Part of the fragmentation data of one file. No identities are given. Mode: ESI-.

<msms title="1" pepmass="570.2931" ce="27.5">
<productMz>61.9883</productMz>
<abundance>100</abundance>
</msms>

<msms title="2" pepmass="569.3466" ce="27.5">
<productMz>487.3438 569.3475 80.9168 61.9879 488.3488 409.3115</productMz>
<abundance>100 49 4 2 2 2</abundance>
</msms>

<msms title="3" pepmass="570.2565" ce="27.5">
<productMz>61.9883</productMz>
<abundance>100</abundance>
</msms>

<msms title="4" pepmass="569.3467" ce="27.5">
<productMz>569.3472 407.3329 469.3332 61.9884 471.3481 59.0139 373.2751 96.9697 455.2775 487.3439 467.3167 99.0064 115.0015 78.9592 411.3276 423.3285 425.3456 427.3616 453.3419 513.3245 449.3031 409.3492</productMz>
<abundance>100 97 74 61 61 53 32 29 26 21 19 18 16 14 8 7 7 6 6 6 5 4</abundance>
</msms>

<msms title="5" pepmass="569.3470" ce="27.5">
<productMz>487.3438 569.3478 471.3498 61.9884 469.3301 305.2118 96.9599 145.0301</productMz>
<abundance>100 54 11 10 5 3 2 2</abundance>
</msms>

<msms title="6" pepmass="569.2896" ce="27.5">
<productMz>569.2888 100.4133 285.5400 74.6437 174.6110 62.1536 54.8244</productMz>
<abundance>100 23 23 22 22 17 15</abundance>
</msms>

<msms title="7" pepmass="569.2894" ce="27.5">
<productMz>569.2901 92.1080 394.1095 59.0006</productMz>
<abundance>100 25 14 9</abundance>
</msms>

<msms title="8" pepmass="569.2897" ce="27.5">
<productMz>421.8787 439.0080 114.0115 408.6645 103.1054 372.7469 262.2760</productMz>
<abundance>100 91 85 84 84 82 76</abundance>
</msms>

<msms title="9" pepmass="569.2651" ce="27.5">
<productMz>116.9287 99.9259 59.0139</productMz>
<abundance>100 6 3</abundance>
</msms>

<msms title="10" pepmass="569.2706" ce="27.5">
<productMz>569.2743 59.0140 61.9883 58.9239 50.9105</productMz>
<abundance>100 31 30 20 16</abundance>
</msms>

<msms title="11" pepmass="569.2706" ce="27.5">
<productMz>569.2743 59.0140 61.9883 58.9239 50.9105</productMz>
<abundance>100 31 30 20 16</abundance>
</msms>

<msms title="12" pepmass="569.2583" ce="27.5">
<productMz>115.9208 569.2582 471.3491 100.9334 99.9258 68.9957 112.9855 96.9696</productMz>
<abundance>100 50 20 11 11 2 2 2</abundance>
</msms>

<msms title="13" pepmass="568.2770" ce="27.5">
<productMz>61.9884</productMz>
<abundance>100</abundance>
</msms>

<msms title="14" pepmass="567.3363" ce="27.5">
<productMz>471.3492 441.3382 61.9883 469.3317 116.9284 92.1080 567.3310 485.3242 472.3549 473.3524 96.9600 193.9807 96.9696 100.9425 266.9213</productMz>
<abundance>100 91 29 22 12 7 6 5 4 4 3 3 3 3 3</abundance>
</msms>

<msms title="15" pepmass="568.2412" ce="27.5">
<productMz>61.9884 59.0139</productMz>
<abundance>100 3</abundance>
</msms>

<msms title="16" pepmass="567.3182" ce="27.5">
<productMz>59.0139</productMz>
<abundance>100</abundance>
</msms>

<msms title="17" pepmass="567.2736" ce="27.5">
<productMz>182.8924 153.6836 215.1557 72.3070 59.5760</productMz>
<abundance>100 86 84 79 71</abundance>
</msms>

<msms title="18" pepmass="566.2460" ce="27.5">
<productMz>61.9884 242.0824</productMz>
<abundance>100 3</abundance>
</msms>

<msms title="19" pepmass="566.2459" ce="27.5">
<productMz>61.9883 506.2584</productMz>
<abundance>100 2</abundance>
</msms>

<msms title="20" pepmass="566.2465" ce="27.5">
<productMz>61.9884 59.0139 89.0244</productMz>
<abundance>100 2 2</abundance>
</msms>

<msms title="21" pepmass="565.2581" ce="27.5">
<productMz>59.0139 264.9457 192.0812 317.0389 147.1281 65.9424 61.9884 50.0656</productMz>
<abundance>100 99 91 83 77 69 68 56</abundance>
</msms>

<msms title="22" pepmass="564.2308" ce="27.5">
<productMz>61.9883</productMz>
<abundance>100</abundance>
</msms>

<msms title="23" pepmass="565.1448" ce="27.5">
<productMz>96.9601 78.9591</productMz>
<abundance>100 5</abundance>
</msms>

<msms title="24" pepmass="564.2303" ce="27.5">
<productMz>61.9883</productMz>
<abundance>100</abundance>
</msms>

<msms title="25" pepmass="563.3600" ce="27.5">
<productMz>59.0139 503.3416 563.3608 61.9884</productMz>
<abundance>100 18 9 3</abundance>
</msms>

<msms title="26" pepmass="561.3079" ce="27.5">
<productMz>59.0139 501.2867</productMz>
<abundance>100 5</abundance>
</msms>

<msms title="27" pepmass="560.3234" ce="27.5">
<productMz>59.0139 174.0367 101.0236 122.9557</productMz>
<abundance>100 52 47 45</abundance>
</msms>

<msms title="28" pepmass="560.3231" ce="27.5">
<productMz>59.0140 186.1009 170.9129 112.9700 71.8770</productMz>
<abundance>100 85 81 80 77</abundance>
</msms>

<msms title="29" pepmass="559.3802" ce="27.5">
<productMz>559.3798 59.0140 423.9566 492.7603 61.9887 150.0102</productMz>
<abundance>100 3 3 3 2 2</abundance>
</msms>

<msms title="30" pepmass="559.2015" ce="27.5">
<productMz>559.2021 116.9287 99.9258 115.9206 145.0295 59.0139 61.9884 100.9336 119.0503 486.3680 117.0344 356.9602 360.0414 351.9556 257.8821 525.1838 541.1903 238.0537 265.7217 222.2555 271.2794 56.0744</productMz>
<abundance>100 87 79 44 17 15 14 7 6 5 4 4 4 4 4 4 4 4 4 4 4 3</abundance>
</msms>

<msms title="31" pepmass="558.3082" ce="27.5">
<productMz>61.9883 59.0139 410.0564 96.9604 153.0565</productMz>
<abundance>100 39 26 25 22</abundance>
</msms>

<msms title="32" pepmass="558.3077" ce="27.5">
<productMz>92.1017 485.3296 141.1626 61.9885 338.1085 427.1450 272.7761</productMz>
<abundance>100 60 52 47 46 44 43</abundance>
</msms>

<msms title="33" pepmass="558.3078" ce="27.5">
<productMz>326.8010 542.3172 185.1430 319.0606 59.0140 382.1333 377.1389 52.9857</productMz>
<abundance>100 99 99 93 86 84 81 68</abundance>
</msms>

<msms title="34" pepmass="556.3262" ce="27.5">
<productMz>61.9884 556.3266 471.3505 92.1011</productMz>
<abundance>100 57 16 2</abundance>
</msms>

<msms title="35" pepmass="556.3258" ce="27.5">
<productMz>61.9883 556.3259 471.3494 407.3319 411.3276</productMz>
<abundance>100 97 21 7 2</abundance>
</msms>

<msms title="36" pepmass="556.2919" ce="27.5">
<productMz>59.0139 217.0031 513.2881 61.9884 221.0284 89.9019</productMz>
<abundance>100 97 88 44 41 41</abundance>
</msms>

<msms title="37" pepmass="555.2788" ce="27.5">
<productMz>555.2793 115.9208 99.9259 100.9337 116.9288 455.3545 456.3568</productMz>
<abundance>100 67 34 9 2 2 1</abundance>
</msms>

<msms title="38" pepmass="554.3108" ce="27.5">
<productMz>61.9884 554.3096 423.3274 469.3334 472.3515 84.0093 407.2939</productMz>
<abundance>100 81 55 26 13 12 3</abundance>
</msms>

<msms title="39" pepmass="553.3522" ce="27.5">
<productMz>471.3486 553.3522 61.9884</productMz>
<abundance>100 50 4</abundance>
</msms>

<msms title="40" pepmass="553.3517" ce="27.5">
<productMz>471.3493 553.3540 409.3111 61.9873 407.3342 472.3539 457.3329</productMz>
<abundance>100 54 4 4 3 3 2</abundance>
</msms>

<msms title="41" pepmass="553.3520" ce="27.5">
<productMz>441.3384 553.3522 471.3486 61.9883 80.9169</productMz>
<abundance>100 81 41 5 3</abundance>
</msms>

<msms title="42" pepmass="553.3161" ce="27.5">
<productMz>471.3466 61.9884 375.1031 161.9112 280.9493 326.6683</productMz>
<abundance>100 94 92 89 81 80</abundance>
</msms>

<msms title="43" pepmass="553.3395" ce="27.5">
<productMz>59.0139 61.9884</productMz>
<abundance>100 5</abundance>
</msms>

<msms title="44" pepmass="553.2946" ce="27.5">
<productMz>61.9883 59.0139 517.3150 109.0262 102.9852 416.2180 227.1292 184.0147</productMz>
<abundance>100 67 19 15 14 14 14 13</abundance>
</msms>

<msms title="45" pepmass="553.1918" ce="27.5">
<productMz>137.0246 93.0346</productMz>
<abundance>100 77</abundance>
</msms>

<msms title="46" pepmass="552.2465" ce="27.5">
<productMz>61.9884 59.0139</productMz>
<abundance>100 5</abundance>
</msms>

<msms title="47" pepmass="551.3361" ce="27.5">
<productMz>469.3330 551.3368 61.9884 470.3379</productMz>
<abundance>100 44 8 3</abundance>
</msms>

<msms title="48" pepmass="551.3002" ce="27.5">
<productMz>61.9884 59.0138 469.3324 279.2325 184.9604 197.8906 96.1000 180.7957</productMz>
<abundance>100 10 7 7 5 5 5 5</abundance>
</msms>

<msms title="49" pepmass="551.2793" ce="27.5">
<productMz>61.9884 59.0139</productMz>
<abundance>100 13</abundance>
</msms>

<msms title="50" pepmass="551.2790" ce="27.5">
<productMz>59.0140 425.0850 94.1083 76.0275</productMz>
<abundance>100 20 18 15</abundance>
</msms>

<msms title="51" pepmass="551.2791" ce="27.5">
<productMz>59.0139 61.9885 389.1934 182.9861 271.1853 302.2356 451.3782 515.3134 221.1129</productMz>
<abundance>100 34 10 9 9 9 9 9 9</abundance>
</msms>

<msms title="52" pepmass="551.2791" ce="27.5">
<productMz>59.0139 92.1017 75.9299 116.9059</productMz>
<abundance>100 29 15 14</abundance>
</msms>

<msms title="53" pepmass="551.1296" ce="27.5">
<productMz>96.9601 78.9591</productMz>
<abundance>100 3</abundance>
</msms>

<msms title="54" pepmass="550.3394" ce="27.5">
<productMz>61.9883 116.9286</productMz>
<abundance>100 2</abundance>
</msms>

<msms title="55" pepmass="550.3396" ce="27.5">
<productMz>61.9884 59.0139</productMz>
<abundance>100 5</abundance>
</msms>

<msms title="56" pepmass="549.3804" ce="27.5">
<productMz>59.0139 489.3613 407.1757 61.9883 97.0296 121.0300</productMz>
<abundance>100 30 7 5 3 3</abundance>
</msms>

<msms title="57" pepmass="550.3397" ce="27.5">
<productMz>61.9884</productMz>
<abundance>100</abundance>
</msms>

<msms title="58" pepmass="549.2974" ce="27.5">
<productMz>96.9602</productMz>
<abundance>100</abundance>
</msms>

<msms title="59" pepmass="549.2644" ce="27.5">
<productMz>59.0139 61.9884 489.3568 489.2686 101.0241 213.0762 191.0568 261.9618</productMz>
<abundance>100 19 17 4 3 3 3 3</abundance>
</msms>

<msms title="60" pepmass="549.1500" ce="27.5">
<productMz>96.9601 78.9590</productMz>
<abundance>100 3</abundance>
</msms>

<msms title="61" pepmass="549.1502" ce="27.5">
<productMz>96.9601 78.9591</productMz>
<abundance>100 3</abundance>
</msms>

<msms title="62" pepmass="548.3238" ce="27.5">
<productMz>61.9884</productMz>
<abundance>100</abundance>
</msms>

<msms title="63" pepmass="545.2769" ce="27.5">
<productMz>483.2763 545.2759 321.1859 83.0517 339.1974 85.0310 81.0361 111.0468</productMz>
<abundance>100 24 6 4 3 2 2 2</abundance>
</msms>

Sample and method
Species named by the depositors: Crataegus pinnatifida
Mass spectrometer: Q Exactive
Study: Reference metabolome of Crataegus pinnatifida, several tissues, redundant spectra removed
